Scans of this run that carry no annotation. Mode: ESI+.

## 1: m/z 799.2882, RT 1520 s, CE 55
304.2116 / 100
232.9680 / 100
115.9627 / 88
236.1327 / 85

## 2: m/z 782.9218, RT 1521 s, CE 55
688.5589 / 100
642.4091 / 80
757.3912 / 76
260.1284 / 73
405.9951 / 73
234.9904 / 68
299.0578 / 66

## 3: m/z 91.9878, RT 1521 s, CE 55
61.5026 / 100
58.5478 / 91
67.7957 / 90
51.1003 / 90
64.5049 / 86
50.8187 / 84

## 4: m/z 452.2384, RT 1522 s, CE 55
256.0334 / 100
118.9493 / 96
332.9233 / 91
117.9464 / 84

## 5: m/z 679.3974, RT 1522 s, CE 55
165.9440 / 100
259.7711 / 99
212.0017 / 94
91.9850 / 90
132.0310 / 87
202.0594 / 85
162.1819 / 83

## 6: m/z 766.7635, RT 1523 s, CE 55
371.8812 / 100
585.7557 / 99
78.4151 / 96
73.6278 / 80
70.4425 / 79
106.5038 / 76
78.5277 / 73
63.9163 / 71

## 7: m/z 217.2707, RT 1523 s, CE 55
188.0506 / 100
59.6982 / 83
108.5611 / 81
80.7914 / 77
85.8351 / 70
50.6684 / 63

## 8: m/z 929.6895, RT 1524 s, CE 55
859.6448 / 100
584.0519 / 95
599.5624 / 88
402.8333 / 86

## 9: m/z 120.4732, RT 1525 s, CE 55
89.1845 / 100
91.4120 / 88
107.9418 / 84
55.8029 / 79
66.2229 / 77
75.4785 / 75
67.4323 / 73
51.8547 / 68

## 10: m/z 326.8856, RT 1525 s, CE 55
193.3143 / 100
85.5703 / 98
269.5015 / 98
129.4943 / 89
166.7532 / 83
69.6803 / 80
57.7117 / 70

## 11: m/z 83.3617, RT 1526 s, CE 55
58.3250 / 100

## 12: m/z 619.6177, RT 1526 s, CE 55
111.0520 / 100
539.8723 / 86
62.9530 / 84
307.0388 / 84
155.8653 / 78
443.7344 / 74
51.0674 / 62

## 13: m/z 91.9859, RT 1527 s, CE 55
77.3997 / 100
50.3658 / 92
56.6303 / 89
61.4560 / 82
57.3301 / 72

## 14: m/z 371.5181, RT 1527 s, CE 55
229.4207 / 100
182.1400 / 91
166.1430 / 90
189.6576 / 88
121.4862 / 87
131.6909 / 79
52.6171 / 69

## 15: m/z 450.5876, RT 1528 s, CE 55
140.8563 / 100
140.8979 / 85
97.0052 / 77
54.0263 / 71

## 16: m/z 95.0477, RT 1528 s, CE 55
58.2265 / 100
63.1060 / 93
57.7533 / 82

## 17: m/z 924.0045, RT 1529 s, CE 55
194.7854 / 100
215.5478 / 95
211.8347 / 88
126.6214 / 87
77.6321 / 86
235.6718 / 86
66.2804 / 83
79.6638 / 82
130.2017 / 81

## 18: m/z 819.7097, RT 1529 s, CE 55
735.0073 / 100
504.2549 / 100
242.9779 / 96
279.0797 / 89
324.6641 / 88

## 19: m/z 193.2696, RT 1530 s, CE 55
151.6245 / 100
111.1097 / 93
67.1075 / 91
172.6721 / 87
167.8902 / 87
65.3800 / 84
129.3995 / 83

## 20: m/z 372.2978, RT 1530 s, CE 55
87.9653 / 100
307.1662 / 92
135.9064 / 81
202.9110 / 81
62.9915 / 72
54.0538 / 62

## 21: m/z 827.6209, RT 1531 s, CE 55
545.3813 / 100
713.2375 / 96
390.2067 / 93
214.8334 / 92
538.7618 / 91
157.1839 / 87
85.0709 / 78
131.0383 / 77
62.9346 / 74

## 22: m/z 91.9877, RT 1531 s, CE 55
79.6471 / 100
82.7822 / 96
64.1049 / 95
61.0018 / 89
50.8114 / 82
61.3599 / 81

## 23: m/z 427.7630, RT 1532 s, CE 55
139.9154 / 100
56.0167 / 95
75.0117 / 89

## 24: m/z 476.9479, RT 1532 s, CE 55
91.5869 / 100
51.6422 / 96
52.0899 / 92
102.7134 / 92
90.2840 / 90
76.8329 / 86
54.5656 / 80

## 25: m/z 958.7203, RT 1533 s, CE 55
447.1741 / 100
470.8315 / 97
844.1510 / 92
378.9081 / 86

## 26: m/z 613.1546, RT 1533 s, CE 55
241.8230 / 100
103.1232 / 97
71.9599 / 90
196.1702 / 87

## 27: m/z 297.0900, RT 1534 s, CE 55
77.0238 / 100
67.1892 / 80
63.8147 / 78
89.5969 / 77

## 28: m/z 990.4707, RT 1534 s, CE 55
239.1333 / 100
374.3029 / 100
549.4548 / 95
348.9633 / 90

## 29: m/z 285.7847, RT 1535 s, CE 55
171.5090 / 100
164.9479 / 92
73.5044 / 91
111.9567 / 89
82.4501 / 89
161.7506 / 83
97.2274 / 81
163.6322 / 80
61.3094 / 79
59.9171 / 71

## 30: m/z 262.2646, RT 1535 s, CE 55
125.9430 / 100
62.1978 / 95
81.8739 / 91
76.7520 / 91
62.2794 / 85
59.2035 / 82

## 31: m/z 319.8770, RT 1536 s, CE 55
180.2537 / 100
130.7249 / 95
118.6389 / 92
65.6960 / 92
229.3732 / 91
73.6226 / 83

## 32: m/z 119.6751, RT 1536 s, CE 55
116.5769 / 100
83.8828 / 79
85.1150 / 73
58.5665 / 67

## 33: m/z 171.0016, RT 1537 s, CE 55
95.7986 / 100
91.3866 / 90
135.1478 / 89
111.7024 / 87
71.0103 / 83
56.2041 / 78
52.2165 / 72

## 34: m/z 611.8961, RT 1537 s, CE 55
581.3867 / 100
156.4515 / 80
265.6827 / 80
206.4678 / 79
151.9362 / 76
231.3997 / 73
55.2316 / 66
69.5153 / 61
69.8389 / 61
59.0237 / 61

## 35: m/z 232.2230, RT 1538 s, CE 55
112.5228 / 100
86.3209 / 98
65.6587 / 90
59.7046 / 82
59.7398 / 78

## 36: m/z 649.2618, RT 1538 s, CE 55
145.8982 / 100
368.8787 / 98
285.9382 / 96
475.2035 / 94
105.0509 / 78

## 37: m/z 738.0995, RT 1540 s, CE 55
598.3367 / 100
99.8673 / 93
435.7957 / 93
348.2654 / 91
174.1432 / 87
89.8808 / 78

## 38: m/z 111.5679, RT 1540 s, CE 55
101.6146 / 100
88.1716 / 86
89.0614 / 79
89.6363 / 77
52.8857 / 69
60.3884 / 69

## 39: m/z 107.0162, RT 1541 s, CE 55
83.2825 / 100
66.4278 / 98
74.7160 / 92
59.4517 / 89
61.4841 / 89
54.1296 / 79

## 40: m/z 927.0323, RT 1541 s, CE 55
393.9106 / 100
812.7428 / 99
199.1326 / 90
315.9330 / 86

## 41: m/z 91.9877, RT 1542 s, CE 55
69.0976 / 100
56.0565 / 97
51.9568 / 95
82.6814 / 93
76.8312 / 89

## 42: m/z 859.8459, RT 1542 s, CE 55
799.0386 / 100
823.0208 / 97
764.4720 / 95
87.9818 / 87
66.9539 / 78
487.9314 / 76

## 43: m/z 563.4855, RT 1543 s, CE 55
138.9607 / 100
223.7903 / 90
240.1082 / 89
77.9893 / 87
96.0176 / 82

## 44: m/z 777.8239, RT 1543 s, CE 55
502.1620 / 100
317.9701 / 91
635.6227 / 89
561.2477 / 86
202.8203 / 81
98.9942 / 70

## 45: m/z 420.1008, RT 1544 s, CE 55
197.9064 / 100
119.1045 / 99
199.8383 / 95
75.1058 / 93
315.7571 / 88
104.0744 / 87

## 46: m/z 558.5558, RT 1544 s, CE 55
228.4433 / 100
56.1179 / 97
64.9178 / 95
96.3235 / 93
59.5855 / 87

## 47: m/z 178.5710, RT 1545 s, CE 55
142.5644 / 100
114.7160 / 81
70.8127 / 72
71.4363 / 69
55.8164 / 66

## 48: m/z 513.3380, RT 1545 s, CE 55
494.0865 / 100
92.5183 / 80
74.9347 / 78
129.2487 / 71
113.2925 / 69
51.6226 / 65
53.5648 / 56

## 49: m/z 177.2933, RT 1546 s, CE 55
67.6611 / 100
66.7487 / 94
82.1182 / 89
80.0305 / 79

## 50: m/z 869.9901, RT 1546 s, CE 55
159.8201 / 100
687.0604 / 98
383.3633 / 97
844.9882 / 88

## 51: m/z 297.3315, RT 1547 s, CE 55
69.0841 / 100
109.0107 / 98
241.2952 / 94
113.8780 / 91

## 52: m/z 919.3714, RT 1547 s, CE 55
272.6212 / 100
122.2615 / 89
148.4340 / 80

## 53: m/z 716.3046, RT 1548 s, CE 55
144.4203 / 100
515.6389 / 90
500.5307 / 90
364.1719 / 84
58.2884 / 84
333.1022 / 83
90.6726 / 78
68.3626 / 66

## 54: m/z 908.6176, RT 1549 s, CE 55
127.1416 / 100
412.1882 / 86
245.1273 / 84
131.1520 / 73
80.9044 / 68

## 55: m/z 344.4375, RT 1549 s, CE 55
76.4007 / 100
205.6396 / 80
109.5092 / 78
127.3221 / 75
54.1065 / 65
84.7853 / 62
51.6376 / 62
50.8603 / 58
53.0696 / 55

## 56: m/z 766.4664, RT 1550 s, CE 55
377.0379 / 100
186.0859 / 97
249.0807 / 91
458.4177 / 86
431.1461 / 84
72.9973 / 72

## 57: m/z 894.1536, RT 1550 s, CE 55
509.6842 / 100
208.2451 / 79
364.6812 / 78
157.0140 / 67

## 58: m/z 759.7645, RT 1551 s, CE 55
577.4550 / 100
244.0960 / 78
194.0486 / 76
204.2200 / 73

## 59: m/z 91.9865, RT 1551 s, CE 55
69.2000 / 100
64.2663 / 100
50.0711 / 94
71.5723 / 93

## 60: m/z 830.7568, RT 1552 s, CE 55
797.6761 / 100
168.1875 / 94
355.2506 / 82
545.0454 / 74
233.0511 / 69
94.8968 / 59

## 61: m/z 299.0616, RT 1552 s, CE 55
273.8806 / 100
86.9558 / 95
149.6301 / 91
161.7598 / 90
58.6488 / 77
59.0064 / 77

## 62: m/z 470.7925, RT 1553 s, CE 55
438.3589 / 100
211.0143 / 97
95.0626 / 92
259.9727 / 91

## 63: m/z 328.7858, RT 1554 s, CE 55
226.1092 / 100
260.0064 / 97
231.9755 / 88
77.0972 / 85
173.0091 / 85
91.9886 / 83
292.1131 / 77
51.0718 / 68

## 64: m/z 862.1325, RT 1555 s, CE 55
625.4400 / 100
130.1651 / 90
68.0665 / 80
77.8829 / 72

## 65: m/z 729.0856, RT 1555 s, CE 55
251.9790 / 100
93.9659 / 94
162.0647 / 94
83.9337 / 91
102.0080 / 89

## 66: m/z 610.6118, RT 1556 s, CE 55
430.7601 / 100
512.4619 / 93
389.9179 / 93
578.4290 / 85
583.6384 / 84
170.1693 / 83

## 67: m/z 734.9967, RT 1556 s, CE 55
222.2010 / 100
116.9083 / 83
406.6086 / 82
61.8071 / 82
235.3910 / 80
318.4675 / 78
135.4957 / 75
63.5030 / 69
57.5133 / 69

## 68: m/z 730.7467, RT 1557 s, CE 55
265.3229 / 100
540.0818 / 92
163.0467 / 90
408.2801 / 84
386.3181 / 84
128.0032 / 82
200.9515 / 79
80.0485 / 72

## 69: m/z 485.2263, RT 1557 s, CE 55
142.0052 / 100
180.1798 / 86
145.0816 / 80
293.7680 / 79
346.3493 / 74
168.8435 / 73

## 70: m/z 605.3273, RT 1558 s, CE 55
275.8518 / 100
267.9500 / 91
349.2101 / 89
165.8020 / 86
67.9283 / 72

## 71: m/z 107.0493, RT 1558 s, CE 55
102.4816 / 100
56.4285 / 97
87.5579 / 92
66.1240 / 83
54.6921 / 83

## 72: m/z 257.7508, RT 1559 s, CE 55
84.1061 / 100
126.8880 / 97
76.5890 / 93
79.5635 / 92
92.0598 / 85
89.4243 / 82
66.7486 / 77
55.1407 / 76

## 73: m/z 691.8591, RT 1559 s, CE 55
113.0300 / 100
182.2200 / 97
145.9669 / 96
499.1429 / 90
75.9278 / 81
63.0961 / 70

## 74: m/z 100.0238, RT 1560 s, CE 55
58.9016 / 100
57.1068 / 100
68.5684 / 96
54.2814 / 89

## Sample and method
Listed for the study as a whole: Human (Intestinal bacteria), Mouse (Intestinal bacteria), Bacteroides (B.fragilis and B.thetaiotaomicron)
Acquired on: Thermo Q-Exactive HF
Time: 24 h
Method: Fmoc-derivatization-LC-HRMS
Material: microbial cells
Treatment: 13C-labelled inulin tracer
This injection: sample source: Human feces
Title: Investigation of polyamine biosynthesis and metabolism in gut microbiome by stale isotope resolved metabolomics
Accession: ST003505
